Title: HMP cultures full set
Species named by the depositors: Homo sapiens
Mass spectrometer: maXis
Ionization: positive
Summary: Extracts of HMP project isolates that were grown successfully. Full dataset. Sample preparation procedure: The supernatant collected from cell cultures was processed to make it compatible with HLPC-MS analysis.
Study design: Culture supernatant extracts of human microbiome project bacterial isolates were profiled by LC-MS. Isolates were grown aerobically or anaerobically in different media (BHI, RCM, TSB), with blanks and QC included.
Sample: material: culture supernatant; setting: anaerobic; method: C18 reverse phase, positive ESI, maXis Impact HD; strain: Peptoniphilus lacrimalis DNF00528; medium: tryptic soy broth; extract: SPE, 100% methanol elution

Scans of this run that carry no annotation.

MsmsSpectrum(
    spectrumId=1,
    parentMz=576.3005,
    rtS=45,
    ions=[(314.1722, 100), (576.2989, 52), (110.0701, 39), (266.1270, 38), (217.1196, 33), (419.7187, 30), (245.1284, 26), (428.2133, 23), (120.0795, 20), (155.0901, 19), (235.1210, 17), (331.1622, 16), (468.2448, 13), (468.7469, 13), (363.1754, 12), (315.1675, 11), (195.1134, 10), (500.2375, 9), (573.3173, 8), (249.0959, 8), (226.1207, 8), (420.2246, 8)]
)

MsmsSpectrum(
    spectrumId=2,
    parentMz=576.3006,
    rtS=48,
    ions=[(314.1700, 100), (576.2981, 53), (217.1168, 35), (419.7175, 35), (266.1247, 27), (110.0711, 27), (155.0935, 19), (420.2189, 16), (315.1711, 15), (235.1191, 14), (363.1774, 13), (428.2132, 13), (331.1626, 13), (245.1262, 12), (468.7448, 11), (468.2464, 10), (226.1204, 10), (120.0804, 9), (244.1281, 9), (573.3026, 7), (207.1222, 7), (98.0599, 6)]
)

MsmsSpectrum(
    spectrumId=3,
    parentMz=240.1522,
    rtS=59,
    ions=[(86.0966, 100), (110.0708, 48), (156.0757, 43), (225.1224, 41), (214.1282, 22), (197.1292, 21), (186.1326, 11), (235.1218, 9), (221.0832, 8), (196.1364, 7), (200.1842, 7), (212.1496, 7), (166.0580, 6), (120.0836, 6), (199.1842, 6), (83.0630, 5), (87.1012, 5), (82.0476, 5), (120.0572, 5), (219.1353, 5), (95.0585, 5), (131.0498, 5)]
)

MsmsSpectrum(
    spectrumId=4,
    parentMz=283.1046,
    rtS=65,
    ions=[(283.1073, 100), (126.0931, 29), (173.1248, 23), (86.0958, 20), (84.0430, 20), (211.1296, 20), (143.1258, 16), (90.0539, 13), (233.7404, 13), (166.0748, 13), (175.9804, 13), (131.0671, 12), (191.0946, 11), (199.1092, 11), (253.1429, 11), (120.0812, 11), (141.1028, 11), (217.1522, 11), (116.0694, 11), (126.0507, 11), (137.0686, 10), (110.0723, 10)]
)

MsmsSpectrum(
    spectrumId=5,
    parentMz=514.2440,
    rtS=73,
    ions=[(514.2452, 100), (167.0805, 16), (314.1671, 8), (255.1445, 8), (84.0789, 4), (301.1631, 4), (272.1750, 3), (261.1230, 3), (116.0687, 3), (364.9085, 3), (370.2012, 3), (315.1835, 3), (338.8577, 3), (244.1605, 3), (158.0903, 3), (244.1303, 3), (197.1323, 3), (86.0992, 3), (226.1501, 3), (217.0945, 2), (381.1595, 2), (121.0439, 2)]
)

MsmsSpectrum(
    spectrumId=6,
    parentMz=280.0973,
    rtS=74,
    ions=[(280.0966, 100), (86.0955, 17), (107.0479, 12), (155.0804, 12), (129.1015, 11), (169.1297, 11), (211.0339, 9), (193.0160, 8), (84.9582, 8), (262.1338, 8), (136.0684, 8), (203.1327, 8), (233.1282, 8), (139.0786, 7), (113.0581, 7), (237.1355, 7), (261.1323, 7), (246.1884, 6), (85.0741, 6), (111.0377, 6), (166.0338, 6), (137.0450, 5)]
)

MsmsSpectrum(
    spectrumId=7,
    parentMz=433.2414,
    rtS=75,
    ions=[(433.2407, 100), (138.0521, 19), (336.1874, 10), (120.0776, 10), (235.1111, 8), (239.1319, 7), (207.1187, 5), (221.1042, 5), (363.1740, 5), (159.0948, 4), (292.1603, 3), (191.0785, 3), (203.0729, 3), (217.1210, 3), (147.0791, 3), (317.0861, 3), (388.1700, 3), (359.2079, 3), (390.6969, 3), (219.1352, 3), (250.0141, 3), (336.1568, 3)]
)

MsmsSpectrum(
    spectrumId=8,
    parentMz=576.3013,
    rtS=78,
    ions=[(314.1713, 100), (576.2977, 47), (110.0707, 30), (419.7198, 30), (217.1181, 30), (266.1261, 19), (428.2133, 18), (331.1610, 17), (155.0912, 17), (420.2223, 16), (468.2501, 15), (363.1793, 14), (235.1171, 14), (245.1274, 14), (226.1182, 12), (120.0813, 11), (213.1208, 11), (573.3220, 11), (315.1796, 10), (280.0998, 10), (84.0429, 9), (207.1218, 8)]
)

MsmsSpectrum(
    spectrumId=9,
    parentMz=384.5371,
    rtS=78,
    ions=[(363.1770, 100), (110.0717, 94), (363.6794, 42), (155.0920, 38), (266.1216, 36), (84.0433, 35), (217.1171, 29), (101.0690, 28), (259.1336, 26), (86.0966, 24), (317.0792, 17), (249.0975, 16), (335.0937, 16), (315.1558, 14), (296.1589, 14), (229.1556, 12), (270.8194, 12), (183.1445, 11), (221.1014, 11), (363.0860, 11), (235.1175, 10), (314.1694, 10)]
)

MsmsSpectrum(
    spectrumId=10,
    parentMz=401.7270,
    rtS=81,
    ions=[(244.1272, 100), (338.8445, 76), (129.1012, 38), (84.0816, 38), (339.1751, 36), (147.0772, 29), (299.2027, 29), (227.1015, 27), (110.0705, 26), (187.1059, 25), (396.2601, 25), (372.2237, 23), (143.1212, 20), (240.1293, 18), (245.1333, 18), (361.0426, 18), (136.0746, 16), (140.0689, 16), (226.1193, 16), (233.1301, 15), (304.1356, 13), (372.1966, 13)]
)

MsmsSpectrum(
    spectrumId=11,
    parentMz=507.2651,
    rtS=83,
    ions=[(110.0708, 100), (507.2672, 90), (244.1666, 35), (227.1133, 26), (215.1396, 18), (129.1020, 18), (136.0722, 17), (86.0930, 16), (147.1137, 16), (197.1307, 12), (133.0596, 12), (383.1999, 12), (254.1518, 11), (244.1291, 11), (419.2158, 11), (265.1547, 11), (331.1046, 11), (307.0743, 11), (134.0972, 10), (216.1385, 10), (263.1466, 10), (467.2101, 10)]
)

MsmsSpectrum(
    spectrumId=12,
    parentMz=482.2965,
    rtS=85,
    ions=[(270.1455, 100), (244.1299, 25), (173.0914, 23), (284.1642, 22), (271.1463, 21), (136.0745, 11), (185.1647, 11), (147.0786, 10), (187.1084, 10), (86.0958, 8), (110.0705, 6), (213.1672, 6), (179.1156, 5), (133.0586, 5), (403.1522, 4), (226.1328, 4), (137.0776, 4), (309.1783, 4), (387.1894, 4), (181.0958, 3), (195.0659, 3), (285.1606, 3)]
)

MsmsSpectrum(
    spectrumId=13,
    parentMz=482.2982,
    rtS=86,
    ions=[(270.1439, 100), (244.1293, 30), (173.0920, 28), (86.0967, 17), (284.1609, 16), (136.0713, 14), (110.0700, 13), (271.1524, 11), (245.1351, 8), (187.1120, 6), (147.0772, 5), (227.1008, 5), (84.0816, 5), (213.1316, 4), (260.1434, 4), (225.1288, 4), (397.2772, 4), (299.0615, 4), (181.9955, 4), (441.1944, 4), (301.1506, 4), (457.2520, 4)]
)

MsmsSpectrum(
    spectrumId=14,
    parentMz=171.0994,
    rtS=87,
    ions=[(171.0996, 100), (148.0241, 16), (129.9711, 15), (132.0059, 12), (148.9724, 11), (84.9579, 11), (88.9572, 9), (160.0069, 8), (122.0185, 6), (130.9642, 6), (125.9786, 5), (86.0179, 5), (168.0585, 5), (150.0153, 4), (147.0291, 4)]
)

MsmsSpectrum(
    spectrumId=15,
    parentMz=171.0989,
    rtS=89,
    ions=[(171.0979, 100), (98.9482, 8), (108.9130, 7), (119.0138, 6), (148.9602, 6), (151.0356, 6), (126.9953, 6), (135.0830, 6), (143.9971, 6), (103.9985, 6), (130.9650, 6), (134.9643, 5), (150.0039, 5), (115.9133, 5), (109.0749, 5), (120.9445, 5), (125.9888, 3)]
)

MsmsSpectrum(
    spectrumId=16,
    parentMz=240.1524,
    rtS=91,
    ions=[(86.0954, 100), (110.0705, 46), (223.1549, 41), (166.0618, 30), (235.1228, 25), (178.1334, 17), (84.0785, 14), (156.0739, 13), (167.0717, 12), (116.0720, 11), (217.1487, 11), (234.1189, 11), (169.1272, 9), (180.1237, 9), (224.1560, 8), (240.1487, 8), (191.1375, 8), (195.1183, 8), (194.1223, 8), (229.0512, 8), (114.0713, 7), (217.1107, 7)]
)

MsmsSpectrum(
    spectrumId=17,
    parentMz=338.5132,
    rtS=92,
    ions=[(244.1653, 100), (110.0711, 65), (226.1278, 27), (84.0804, 26), (129.1012, 20), (147.1129, 20), (240.1250, 17), (217.1328, 14), (274.1526, 12), (130.0860, 12), (312.1515, 12), (104.0533, 12), (245.1663, 11), (120.0798, 10), (266.1612, 10), (245.1318, 10), (184.1100, 9), (298.1535, 8), (198.1051, 5), (320.1639, 5), (288.1504, 5), (250.1303, 4)]
)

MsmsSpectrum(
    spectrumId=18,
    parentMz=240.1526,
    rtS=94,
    ions=[(86.0961, 100), (110.0729, 50), (116.0726, 15), (178.1330, 14), (223.1617, 12), (234.1201, 9), (84.0950, 7), (166.0633, 6), (149.0830, 6), (217.1486, 6), (235.1193, 6), (97.0636, 5), (78.0676, 5), (218.1177, 5), (193.1127, 5), (229.0848, 5), (235.0912, 5), (111.0552, 5), (207.1170, 5), (116.0013, 4), (109.1023, 4), (210.0527, 4)]
)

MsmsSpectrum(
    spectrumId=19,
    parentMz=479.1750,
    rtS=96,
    ions=[(251.0825, 100), (270.1426, 23), (173.0917, 16), (86.0943, 10), (252.0875, 8), (110.0714, 7), (153.1052, 5), (136.0752, 5), (271.1475, 5), (244.1320, 4), (166.0840, 4), (253.1279, 4), (229.1564, 4), (227.1036, 3), (181.0987, 3), (185.1637, 3), (84.0799, 3), (166.0619, 3), (120.0854, 3), (116.0718, 3), (130.0477, 3), (203.0992, 3)]
)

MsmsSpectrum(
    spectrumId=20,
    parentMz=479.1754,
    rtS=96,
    ions=[(251.0828, 100), (270.1463, 31), (173.0923, 15), (244.1258, 11), (251.1483, 11), (229.1534, 8), (252.0862, 7), (110.0680, 7), (136.0760, 7), (229.0957, 6), (284.1587, 6), (253.0778, 6), (84.0792, 6), (245.1378, 5), (383.1956, 5), (155.0894, 5), (179.1201, 4), (213.1687, 4), (238.1131, 4), (398.1769, 4), (219.1169, 4), (324.1539, 4)]
)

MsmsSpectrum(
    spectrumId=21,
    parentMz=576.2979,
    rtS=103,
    ions=[(120.0784, 100), (331.1628, 98), (314.1693, 96), (576.2958, 88), (245.1284, 66), (217.1276, 56), (213.1210, 52), (428.2175, 48), (229.1540, 44), (155.0944, 41), (350.1382, 40), (235.1159, 37), (148.0426, 33), (429.2121, 33), (315.1772, 32), (288.1931, 31), (266.1249, 31), (332.1226, 28), (216.0970, 28), (198.1182, 27), (249.0975, 25), (468.2504, 25)]
)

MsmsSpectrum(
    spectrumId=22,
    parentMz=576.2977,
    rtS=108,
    ions=[(314.1746, 100), (428.2154, 89), (245.1292, 88), (331.1581, 86), (217.1301, 85), (576.2906, 78), (213.1224, 64), (120.0796, 61), (229.1570, 54), (226.1192, 46), (120.0452, 45), (266.1248, 40), (376.1873, 38), (101.0692, 31), (155.0893, 24), (130.0858, 23), (363.1769, 22), (419.7207, 22), (230.1607, 22), (420.2207, 21), (573.3163, 21), (234.1082, 21)]
)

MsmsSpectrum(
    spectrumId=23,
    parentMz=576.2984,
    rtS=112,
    ions=[(576.2924, 100), (245.1287, 65), (314.1726, 65), (428.2142, 62), (331.1619, 55), (217.1298, 48), (213.1237, 40), (419.7184, 36), (120.0798, 25), (226.1207, 24), (110.0697, 22), (155.0933, 20), (315.1718, 20), (266.1227, 19), (429.2135, 15), (126.0565, 15), (246.1273, 15), (363.1808, 14), (332.1688, 14), (468.2488, 13), (217.0810, 13), (574.3194, 12)]
)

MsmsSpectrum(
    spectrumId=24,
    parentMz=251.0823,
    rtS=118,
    ions=[(251.0810, 100), (120.0819, 8), (124.0196, 4), (233.1667, 4), (153.0502, 4), (185.1073, 3), (111.0771, 3), (113.9639, 3), (156.0742, 3), (84.0903, 3), (113.0577, 3), (213.1268, 3), (225.1571, 3), (197.1637, 2), (104.0566, 2), (239.1758, 2), (86.0897, 2), (140.0814, 2), (194.0657, 2), (199.1185, 2), (238.1209, 2), (245.1354, 2)]
)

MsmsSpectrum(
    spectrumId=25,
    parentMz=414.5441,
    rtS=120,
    ions=[(338.8450, 100), (110.0709, 47), (339.1832, 42), (181.0952, 36), (244.1650, 35), (143.1203, 19), (86.0955, 15), (371.6886, 12), (226.1274, 12), (147.1125, 12), (226.1606, 12), (331.1768, 12), (385.6821, 11), (261.1546, 11), (330.6781, 10), (233.1219, 10), (229.0973, 10), (221.1034, 10), (245.1268, 9), (170.0563, 9), (300.1499, 9), (125.0711, 8)]
)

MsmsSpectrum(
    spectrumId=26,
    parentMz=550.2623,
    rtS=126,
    ions=[(532.2537, 100), (110.0708, 71), (550.2589, 42), (533.2524, 27), (137.0705, 18), (86.0967, 17), (227.1151, 16), (341.1810, 15), (165.0657, 13), (147.0758, 13), (193.0608, 11), (314.2088, 11), (201.1240, 10), (443.2020, 9), (234.1070, 8), (244.1312, 8), (111.0729, 6), (548.2795, 6), (235.0831, 6), (173.1269, 5), (461.2105, 5), (417.2140, 4)]
)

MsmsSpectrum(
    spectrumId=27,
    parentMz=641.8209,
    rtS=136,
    ions=[(314.1716, 100), (641.8203, 69), (217.1186, 42), (269.1061, 34), (110.0706, 19), (315.1729, 18), (397.1653, 17), (235.1196, 16), (485.2401, 13), (639.3205, 11), (534.2648, 9), (363.1778, 9), (241.1121, 8), (392.1568, 8), (485.7363, 8), (380.1716, 8), (533.7657, 7), (252.0784, 7), (166.0594, 7), (207.1209, 6), (84.0448, 6), (266.1240, 6)]
)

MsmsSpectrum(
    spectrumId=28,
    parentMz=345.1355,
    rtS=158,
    ions=[(110.0437, 100), (251.0883, 93), (229.0974, 73), (223.0999, 54), (116.0411, 47), (178.0890, 32), (86.0753, 28), (252.0892, 13), (230.1003, 11), (166.0195, 11), (217.0951, 9), (138.0315, 8), (111.0460, 7), (183.1028, 7), (234.0657, 5), (224.1034, 5), (206.0772, 4), (211.0912, 4), (83.0396, 4), (161.0692, 4), (179.0933, 4), (117.0452, 4)]
)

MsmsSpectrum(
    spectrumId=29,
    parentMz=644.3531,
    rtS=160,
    ions=[(229.1545, 100), (530.2977, 64), (344.1824, 50), (588.3021, 37), (155.0814, 28), (127.0859, 26), (217.1335, 20), (531.2987, 19), (199.1070, 18), (227.1028, 18), (589.3042, 14), (120.0802, 13), (230.1586, 12), (341.1815, 12), (245.1273, 11), (345.1838, 10), (302.1500, 10), (229.1198, 10), (376.2223, 8), (244.1303, 6), (268.1660, 6), (183.1495, 6)]
)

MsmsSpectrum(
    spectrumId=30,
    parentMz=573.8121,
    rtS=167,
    ions=[(474.7436, 100), (475.2456, 52), (171.1496, 16), (475.7459, 13), (199.1439, 12), (426.2182, 7), (344.1811, 4), (215.1375, 4), (217.1327, 4), (425.2125, 4), (245.1247, 4), (229.1534, 3), (116.0691, 3), (480.2588, 3), (120.0805, 3), (426.7175, 3), (244.1271, 3), (508.2355, 2), (230.1124, 2), (476.2462, 2), (526.2651, 2), (172.1522, 2)]
)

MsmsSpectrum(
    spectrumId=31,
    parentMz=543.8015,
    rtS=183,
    ions=[(116.0696, 100), (229.1548, 46), (233.1405, 40), (120.0560, 23), (261.1352, 19), (498.4940, 9), (245.1082, 9), (86.0981, 8), (358.1857, 8), (230.1642, 7), (117.0753, 7), (227.1181, 6), (473.2752, 6), (121.0418, 5), (284.1115, 5), (542.2988, 5), (211.1478, 5), (234.1414, 4), (443.7330, 4), (230.1104, 4), (417.2471, 4), (218.0894, 4)]
)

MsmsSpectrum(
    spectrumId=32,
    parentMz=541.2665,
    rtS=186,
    ions=[(223.1441, 100), (251.1396, 69), (279.1333, 60), (180.1009, 47), (116.0718, 27), (541.2650, 27), (152.0696, 23), (195.1512, 20), (86.0986, 19), (229.1503, 18), (507.5002, 18), (154.1217, 18), (539.2725, 17), (224.1466, 15), (539.2521, 14), (215.1339, 14), (263.1424, 13), (376.1774, 13), (225.1009, 10), (538.2900, 10), (498.4949, 10), (252.1413, 9)]
)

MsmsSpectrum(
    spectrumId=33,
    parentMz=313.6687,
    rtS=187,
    ions=[(178.0605, 100), (273.1348, 86), (116.0683, 53), (206.0541, 43), (301.1296, 41), (160.0513, 33), (188.0458, 24), (274.1397, 18), (200.1651, 12), (302.1314, 9), (86.0952, 8), (117.0750, 7), (161.0538, 6), (207.0558, 5), (179.0649, 5), (160.0758, 4), (201.1208, 4), (255.1210, 4), (211.1426, 4), (132.0498, 4), (147.1114, 3), (185.0560, 3)]
)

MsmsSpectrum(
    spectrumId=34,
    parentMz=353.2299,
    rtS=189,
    ions=[(353.2319, 100), (351.2107, 11), (351.2297, 10), (130.0493, 7), (168.1191, 6), (138.0651, 5), (164.1091, 5), (334.1444, 5), (86.0959, 5), (239.0896, 5), (290.1370, 5), (291.2421, 5), (295.1368, 5), (132.9634, 4), (311.1859, 4), (312.6692, 4), (186.1296, 4), (329.0900, 4), (333.1347, 4), (346.1309, 4), (121.0992, 4), (136.0088, 4)]
)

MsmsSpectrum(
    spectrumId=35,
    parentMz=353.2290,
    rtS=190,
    ions=[(353.2302, 100), (235.1055, 27), (351.2197, 20), (351.1693, 14), (242.2873, 12), (154.1566, 12), (273.1300, 11), (195.0805, 11), (196.0955, 11), (349.2141, 11), (224.0411, 10), (238.1127, 10), (179.0830, 10), (269.0421, 9), (326.0991, 9), (135.0567, 9), (175.0363, 9), (264.1284, 9), (334.2099, 8), (304.1459, 8), (166.0850, 8), (168.1005, 8)]
)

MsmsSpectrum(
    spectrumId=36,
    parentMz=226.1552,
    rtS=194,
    ions=[(226.1572, 100), (187.1211, 12), (142.0821, 12), (193.1274, 11), (161.1222, 11), (83.0496, 10), (111.0886, 10), (111.0751, 8), (224.2825, 8), (208.1151, 8), (215.1160, 8), (118.0396, 8), (122.0600, 7), (167.0717, 7), (143.0551, 6), (161.0024, 6), (161.9732, 6), (151.9325, 4)]
)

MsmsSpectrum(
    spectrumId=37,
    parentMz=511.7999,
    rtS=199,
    ions=[(230.1135, 100), (254.2113, 65), (142.0856, 22), (429.2740, 15), (255.2121, 15), (365.2163, 12), (231.1155, 10), (337.2203, 9), (401.2801, 9), (213.0850, 8), (430.2778, 4), (133.0620, 4), (402.2787, 3), (183.1441, 2), (340.7036, 2), (252.1332, 2)]
)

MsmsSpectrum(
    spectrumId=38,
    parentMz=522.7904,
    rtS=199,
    ions=[(254.2120, 100), (522.7935, 88), (142.0862, 47), (230.1137, 20), (401.2908, 15), (255.2188, 15), (82.0654, 13), (466.7215, 12), (514.2802, 12), (451.4929, 12), (359.2042, 10), (467.2268, 10), (360.2056, 10), (316.1618, 9), (458.7153, 9), (308.1508, 8), (365.2123, 7), (429.2834, 7), (257.1375, 7), (467.7317, 7), (506.2676, 7), (342.1500, 6)]
)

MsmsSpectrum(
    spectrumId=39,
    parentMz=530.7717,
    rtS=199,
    ions=[(530.7726, 100), (522.7560, 40), (522.2555, 22), (229.1557, 18), (142.0859, 12), (359.6591, 9), (254.2087, 9), (345.6734, 8), (473.7524, 8), (402.2217, 8), (156.0272, 8), (473.2581, 7), (246.1737, 7), (392.7021, 7), (486.7707, 7), (523.2609, 7), (375.1763, 6), (332.6979, 6), (196.0313, 6), (463.6897, 6), (486.2683, 6), (156.0631, 6)]
)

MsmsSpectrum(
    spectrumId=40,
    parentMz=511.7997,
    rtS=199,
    ions=[(230.1134, 100), (254.2110, 62), (142.0863, 17), (429.2747, 14), (255.2153, 12), (365.2177, 10), (231.1181, 10), (401.2799, 7), (213.0866, 7), (337.2249, 7), (133.0608, 5), (430.2758, 4), (338.2315, 2), (366.2216, 2)]
)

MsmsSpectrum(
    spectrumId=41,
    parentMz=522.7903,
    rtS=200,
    ions=[(254.2122, 100), (522.7895, 59), (142.0849, 19), (436.7299, 15), (359.2068, 15), (451.4987, 15), (401.2788, 14), (442.4912, 14), (255.2142, 13), (132.0836, 12), (425.7063, 11), (265.1336, 11), (507.4989, 11), (366.2236, 10), (230.1167, 10), (514.2785, 9), (228.9071, 9), (366.8235, 9), (502.4118, 9), (295.0640, 9), (309.1269, 8), (466.7346, 8)]
)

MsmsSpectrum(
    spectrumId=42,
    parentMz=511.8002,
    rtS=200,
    ions=[(230.1121, 100), (254.2113, 98), (142.0863, 45), (213.0865, 17), (155.0782, 16), (255.2087, 13), (337.2218, 13), (245.1154, 12), (401.2789, 12), (429.2756, 11), (365.2206, 10), (143.0892, 10), (133.0600, 10), (252.1321, 10), (402.2948, 8), (215.1395, 8), (430.2837, 7), (192.1085, 6), (366.2145, 6), (355.2157, 6), (340.7076, 5), (322.0703, 5)]
)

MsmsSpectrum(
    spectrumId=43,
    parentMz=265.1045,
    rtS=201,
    ions=[(265.1037, 100), (221.0933, 15), (206.9790, 12), (187.0325, 11), (149.0591, 11), (102.9442, 10), (80.9476, 9), (219.9955, 9), (220.1005, 9), (222.0756, 8), (223.0315, 8), (249.1373, 8), (84.0881, 8), (130.0109, 8), (185.9959, 8), (127.1085, 7), (155.1052, 7), (223.1822, 7), (130.0843, 7), (174.9826, 7), (202.1695, 7), (212.9228, 7)]
)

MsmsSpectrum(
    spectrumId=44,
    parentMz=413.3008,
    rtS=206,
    ions=[(413.2996, 100), (142.0844, 85), (254.2068, 53), (241.1528, 16), (256.2303, 15), (210.0869, 14), (255.2135, 14), (411.0938, 12), (149.0269, 10), (396.2064, 10), (135.0532, 9), (197.1264, 9), (239.1198, 9), (290.1072, 9), (379.2139, 9), (240.2350, 9), (82.0627, 8), (97.0780, 8), (257.0857, 8), (346.0754, 8), (391.6522, 8), (143.0834, 8)]
)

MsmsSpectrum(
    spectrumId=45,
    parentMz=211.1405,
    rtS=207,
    ions=[(86.0993, 100), (183.1454, 86), (85.1007, 76), (200.0684, 76), (192.0690, 70), (86.9755, 65), (160.9059, 65), (124.9889, 62), (142.9754, 62), (187.9637, 62), (95.0813, 57), (113.0235, 54), (168.0394, 54), (129.9347, 51), (154.0723, 51), (155.1081, 51), (146.9891, 49), (202.0775, 43), (204.9802, 41)]
)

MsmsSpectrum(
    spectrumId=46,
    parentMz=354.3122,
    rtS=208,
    ions=[(354.3125, 100), (333.1543, 17), (295.1204, 16), (196.0251, 16), (284.0550, 15), (288.0916, 14), (240.2442, 14), (80.9461, 13), (289.0947, 13), (141.0878, 12), (257.0858, 12), (268.1693, 12), (311.1925, 12), (329.1224, 12), (352.1924, 12), (168.0399, 11), (183.0992, 11), (275.1158, 11), (235.1786, 11), (253.0349, 11), (169.1328, 11), (120.0776, 10)]
)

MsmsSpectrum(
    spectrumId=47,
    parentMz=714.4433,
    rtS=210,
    ions=[(714.4423, 100), (214.1798, 17), (229.1520, 16), (486.2968, 14), (487.2979, 6), (139.0838, 4), (311.2324, 4), (102.0538, 4), (120.0819, 4), (209.0908, 3), (230.1525, 2), (473.2740, 2), (245.1198, 2), (376.2337, 2), (227.1043, 2), (488.3073, 2), (142.0897, 2), (103.0561, 2), (377.2274, 1), (215.1852, 1), (126.0573, 1), (509.1864, 1)]
)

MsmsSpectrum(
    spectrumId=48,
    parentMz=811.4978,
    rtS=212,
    ions=[(254.2116, 100), (811.4943, 66), (142.0859, 29), (255.2139, 20), (383.2313, 17), (229.1541, 12), (429.2759, 9), (286.1756, 6), (384.2327, 5), (155.0811, 5), (401.2780, 4), (430.2778, 2), (583.3544, 2)]
)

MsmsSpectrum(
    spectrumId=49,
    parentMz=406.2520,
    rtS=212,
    ions=[(254.2109, 100), (142.0862, 55), (255.2195, 19), (401.2831, 18), (229.1454, 7), (100.0467, 6), (191.0682, 6), (230.1943, 6), (257.1400, 6), (207.0872, 6), (289.1672, 6), (131.0025, 5), (105.0530, 5), (143.0874, 5), (248.9212, 5), (269.1012, 5), (213.0612, 5), (323.1907, 5), (129.0639, 4), (365.9520, 4), (142.0488, 4), (190.0488, 4)]
)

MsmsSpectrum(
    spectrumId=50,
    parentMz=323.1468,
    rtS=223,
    ions=[(323.1485, 100), (280.1948, 14), (203.1526, 10), (317.0937, 8), (210.0970, 7), (270.9171, 7), (307.0404, 7), (292.1574, 7), (272.9555, 7), (251.0938, 6), (243.1235, 6), (187.1630, 5), (198.8927, 5), (315.0434, 5), (254.1974, 4), (274.1333, 4), (285.0892, 4)]
)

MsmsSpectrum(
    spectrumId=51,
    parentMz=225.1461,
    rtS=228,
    ions=[(225.1460, 100), (90.9471, 11), (182.9818, 10), (185.9824, 7), (201.0247, 6), (113.9620, 5), (176.9799, 5), (197.9537, 5), (147.1177, 5), (107.0106, 4), (149.0738, 4), (184.9258, 4), (193.0865, 4), (121.0996, 4), (141.9593, 4), (141.9323, 4), (146.9951, 4), (177.9569, 4), (140.9930, 3), (113.0207, 3), (179.9718, 3)]
)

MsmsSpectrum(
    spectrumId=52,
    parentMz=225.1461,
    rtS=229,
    ions=[(225.1494, 100), (185.9873, 19), (160.9841, 17), (147.1119, 13), (107.9676, 13), (112.9899, 12), (113.0207, 12), (143.9725, 12), (184.9635, 11), (110.9857, 10), (119.0901, 10), (195.9956, 10), (185.0707, 10), (203.9949, 10), (207.2140, 10), (111.9678, 9), (167.1708, 9), (137.0970, 8), (140.9634, 8), (179.0625, 8), (131.9738, 7), (139.0109, 7)]
)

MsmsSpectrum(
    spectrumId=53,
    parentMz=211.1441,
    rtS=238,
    ions=[(211.1412, 100), (183.1495, 14), (159.0960, 12), (183.1268, 10), (97.1105, 9), (82.9692, 9), (114.0919, 9), (176.9806, 8), (84.9603, 7), (157.0183, 7), (109.1016, 7), (150.0597, 7), (154.0705, 6), (167.1172, 6), (169.0827, 6), (98.0588, 6), (138.1265, 6), (161.9635, 6)]
)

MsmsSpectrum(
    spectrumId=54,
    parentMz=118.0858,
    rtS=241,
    ions=[(118.0845, 100), (78.9818, 11)]
)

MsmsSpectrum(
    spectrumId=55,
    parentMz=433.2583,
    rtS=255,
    ions=[(373.2400, 100), (327.2282, 54), (401.2271, 27), (374.2469, 26), (273.1485, 23), (328.2388, 23), (355.2260, 21), (121.0997, 20), (309.2222, 19), (257.8506, 17), (281.2181, 17), (173.1337, 17), (175.0778, 15), (221.1272, 15), (415.2396, 15), (357.2283, 14), (304.9426, 13), (355.1160, 13), (147.1170, 13), (155.9874, 13), (383.2639, 12), (174.0513, 12)]
)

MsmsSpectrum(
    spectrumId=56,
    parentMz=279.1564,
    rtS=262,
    ions=[(279.1556, 100), (231.9293, 13), (167.0868, 9), (139.0417, 9), (150.0250, 8), (245.0272, 8), (181.1626, 7), (207.1288, 7), (195.1348, 6), (233.1136, 6), (204.8892, 6), (211.1340, 6), (165.0559, 6), (141.0108, 6), (167.0300, 6), (217.8637, 6), (120.0821, 5), (276.0292, 5), (190.8847, 5), (277.1360, 5), (234.9839, 5), (108.9580, 4)]
)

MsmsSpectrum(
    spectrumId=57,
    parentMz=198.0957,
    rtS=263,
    ions=[(186.0782, 100), (77.0158, 91), (174.9735, 91), (102.0909, 89), (176.9687, 83), (154.9744, 74), (107.0827, 69), (85.0653, 66), (97.1006, 66), (119.0502, 63), (181.1527, 60), (113.0717, 57), (154.0663, 51), (102.9446, 49), (115.9556, 43), (98.0585, 31)]
)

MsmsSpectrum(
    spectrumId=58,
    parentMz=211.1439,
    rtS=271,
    ions=[(211.1463, 100), (183.1463, 20), (185.9737, 12), (149.0532, 11), (121.1065, 9), (86.0965, 7), (137.1180, 7), (149.9400, 7), (168.0869, 7), (131.9303, 6), (140.0720, 6), (194.9902, 4)]
)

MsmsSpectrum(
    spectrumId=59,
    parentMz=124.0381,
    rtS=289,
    ions=[(124.0379, 100), (106.0720, 16), (107.0611, 11), (84.0402, 5)]
)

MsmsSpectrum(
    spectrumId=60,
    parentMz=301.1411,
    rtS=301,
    ions=[(301.1444, 100), (165.0860, 11), (170.0657, 11), (181.0762, 10), (241.0214, 10), (190.9067, 9), (263.2357, 9), (255.0109, 9), (251.1327, 8), (162.0785, 8), (131.0361, 6), (116.0620, 6), (208.0501, 6), (192.0859, 6), (151.0065, 5), (211.0637, 5), (246.0839, 5), (140.9516, 5), (176.1790, 4), (171.0047, 4), (208.9980, 4)]
)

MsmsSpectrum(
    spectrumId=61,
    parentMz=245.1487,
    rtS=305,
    ions=[(245.1487, 100), (203.1912, 18), (221.2035, 14), (202.1820, 13), (120.0794, 10), (133.0233, 10), (183.1726, 9), (184.1703, 8), (118.9501, 8), (128.0256, 8), (201.1583, 7), (195.1157, 7), (223.0360, 7), (89.0580, 6), (135.0481, 6), (220.1998, 6), (226.1761, 6), (124.0863, 5), (126.0605, 5), (187.1294, 5), (220.0887, 4)]
)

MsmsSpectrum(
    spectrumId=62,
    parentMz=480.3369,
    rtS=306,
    ions=[(275.1543, 100), (257.1430, 51), (439.3130, 14), (457.3199, 14), (239.1287, 13), (276.1544, 12), (293.1594, 9), (440.3052, 8), (299.0669, 5), (293.1118, 4), (459.3179, 4), (223.0574, 4), (239.0984, 4), (460.3637, 4), (252.9496, 3), (84.0810, 3), (168.9746, 3), (458.3104, 3), (298.1677, 3), (283.0697, 3), (343.9202, 3), (215.0690, 3)]
)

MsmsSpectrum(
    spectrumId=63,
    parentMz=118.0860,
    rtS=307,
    ions=[(118.0867, 100), (94.9389, 13)]
)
